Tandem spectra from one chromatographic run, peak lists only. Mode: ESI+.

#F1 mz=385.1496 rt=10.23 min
385.1499 <100%>; 213.0747 <13%>; 239.0885 <13%>; 217.1088 <7%>; 197.0765 <7%>; 316.8469 <5%>; 143.0854 <5%>; 334.9072 <5%>; 304.1321 <5%>; 140.1455 <5%>; 277.0950 <4%>; 173.0780 <4%>; 233.0643 <4%>; 58.9606 <4%>; 339.0874 <4%>; 173.0234 <4%>; 309.0454 <4%>; 339.1627 <4%>; 125.0212 <3%>; 341.1035 <3%>; 199.0541 <3%>; 288.9405 <3%>; 82.9438 <3%>; 116.0156 <3%>; 189.0384 <3%>; 174.0843 <3%>; 257.0890 <3%>; 277.0063 <2%>; 311.1087 <2%>; 315.2973 <2%>; 195.0638 <2%>; 351.7360 <2%>; 185.1141 <2%>; 325.1663 <2%>; 253.1373 <2%>; 324.1809 <2%>

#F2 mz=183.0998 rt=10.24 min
67.0558 <100%>; 132.9959 <87%>; 93.0657 <73%>; 132.9785 <52%>; 150.9272 <51%>; 121.0985 <41%>; 138.9714 <41%>; 136.9301 <35%>; 95.0504 <32%>; 86.9540 <28%>; 133.0247 <27%>; 98.9830 <11%>; 150.9554 <4%>; 93.1186 <4%>

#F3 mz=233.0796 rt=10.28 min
233.0787 <100%>; 136.9276 <47%>; 129.0011 <29%>; 168.9314 <26%>; 186.9405 <9%>; 134.9422 <8%>

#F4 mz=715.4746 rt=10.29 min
715.4733 <100%>; 109.0643 <4%>; 711.0629 <3%>; 179.1064 <2%>; 522.3322 <2%>; 509.2703 <2%>; 607.1513 <2%>; 80.9472 <2%>; 683.3568 <2%>; 597.3258 <1%>; 361.1954 <1%>; 570.3099 <1%>; 595.1901 <1%>; 515.4490 <1%>; 428.7310 <1%>; 468.1186 <1%>; 105.0725 <1%>; 679.3325 <1%>; 206.1248 <1%>; 420.2525 <1%>; 713.4405 <1%>; 339.1384 <1%>; 315.1360 <1%>

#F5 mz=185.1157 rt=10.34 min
136.9849 <100%>; 120.9573 <95%>; 105.0348 <70%>; 135.0215 <63%>; 84.9615 <60%>; 55.0541 <58%>; 121.0039 <55%>; 167.0762 <52%>; 182.0835 <38%>; 69.0686 <37%>; 149.9922 <36%>; 134.9700 <34%>; 97.0636 <32%>; 152.9775 <29%>; 154.9185 <24%>; 152.9019 <23%>; 185.1119 <22%>; 148.9648 <22%>; 81.0692 <19%>; 153.9826 <12%>; 121.1279 <9%>; 74.9314 <7%>; 127.0266 <6%>; 122.9653 <5%>; 167.1171 <5%>

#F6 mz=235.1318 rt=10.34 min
235.1303 <100%>; 173.0323 <31%>; 84.9599 <21%>; 217.0218 <18%>; 170.9353 <17%>; 172.9933 <14%>; 84.0779 <13%>; 189.0458 <13%>; 157.0532 <10%>; 185.0480 <10%>; 218.9935 <9%>; 189.9459 <7%>; 83.9912 <6%>; 175.0119 <6%>; 187.1881 <6%>; 83.0494 <5%>; 128.9294 <5%>; 180.0816 <5%>; 190.0177 <4%>; 216.9394 <4%>; 187.0596 <4%>; 84.9785 <3%>; 218.9549 <3%>; 171.9585 <2%>

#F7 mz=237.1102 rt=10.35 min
237.1099 <100%>; 232.9299 <12%>; 204.8878 <9%>; 204.9592 <9%>; 177.0892 <8%>; 219.1430 <6%>; 205.0028 <5%>; 219.9501 <5%>; 205.0491 <4%>; 218.9213 <4%>; 219.0132 <1%>; 225.7421 <1%>

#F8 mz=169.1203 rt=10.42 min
118.9207 <100%>; 136.9307 <88%>; 119.0106 <31%>; 73.9757 <24%>; 133.0274 <22%>; 104.9425 <16%>; 90.9461 <15%>; 93.0724 <14%>; 109.0649 <14%>; 84.9598 <13%>; 103.0144 <12%>; 152.0081 <12%>; 99.9571 <11%>; 109.1016 <10%>; 90.9578 <10%>; 120.9719 <8%>; 100.9715 <8%>; 87.9382 <8%>; 60.9370 <8%>; 90.9671 <5%>; 81.0666 <4%>

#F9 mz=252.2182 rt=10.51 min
103.0082 <100%>; 205.9976 <76%>; 235.1412 <59%>; 230.0868 <59%>; 188.9140 <53%>; 206.9591 <47%>; 84.9605 <44%>; 205.0073 <42%>; 192.9371 <35%>; 188.9323 <34%>; 219.9839 <31%>; 213.9448 <31%>; 207.9571 <29%>; 202.9082 <28%>; 234.9433 <28%>; 101.0976 <24%>; 163.0403 <23%>; 98.9934 <23%>; 207.0648 <22%>; 175.7854 <22%>; 216.9400 <22%>; 160.9109 <19%>; 185.0262 <17%>; 207.9880 <15%>; 185.0510 <14%>; 233.9471 <14%>; 103.0625 <4%>

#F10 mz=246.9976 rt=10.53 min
84.9574 <100%>; 140.9182 <51%>; 122.1020 <46%>; 229.0129 <37%>; 174.1100 <34%>; 136.9352 <33%>; 228.9493 <31%>; 159.0107 <30%>; 196.8954 <24%>; 210.1501 <21%>; 157.9456 <19%>; 163.0368 <17%>; 170.9215 <16%>; 196.9838 <16%>; 214.9181 <15%>; 246.9961 <12%>; 189.1086 <12%>; 166.0188 <10%>; 100.9661 <8%>

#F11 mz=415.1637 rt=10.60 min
227.0607 <100%>; 415.1642 <25%>; 209.0515 <12%>; 397.1516 <4%>; 308.9236 <4%>; 149.0255 <3%>; 133.0832 <3%>

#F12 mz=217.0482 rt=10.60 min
58.9607 <100%>; 166.9944 <94%>; 152.9785 <81%>; 155.9570 <74%>; 140.9663 <64%>; 127.0023 <63%>; 74.9289 <52%>; 136.9257 <26%>; 189.9603 <24%>; 160.9326 <21%>; 172.0771 <19%>; 136.9870 <11%>; 180.9708 <10%>; 137.1780 <8%>; 58.9942 <7%>; 153.0204 <5%>; 141.0058 <4%>; 141.0297 <4%>

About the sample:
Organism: Mus musculus
Acquired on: 6545 Q-TOF LC/MS
Latitude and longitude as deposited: 40.00 N, 83.02 W
Treatment: sham
Material: bronchoalveolar lavage fluid
Health: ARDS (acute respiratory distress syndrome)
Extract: chloroform-methanol-water (1:3:1)
Study: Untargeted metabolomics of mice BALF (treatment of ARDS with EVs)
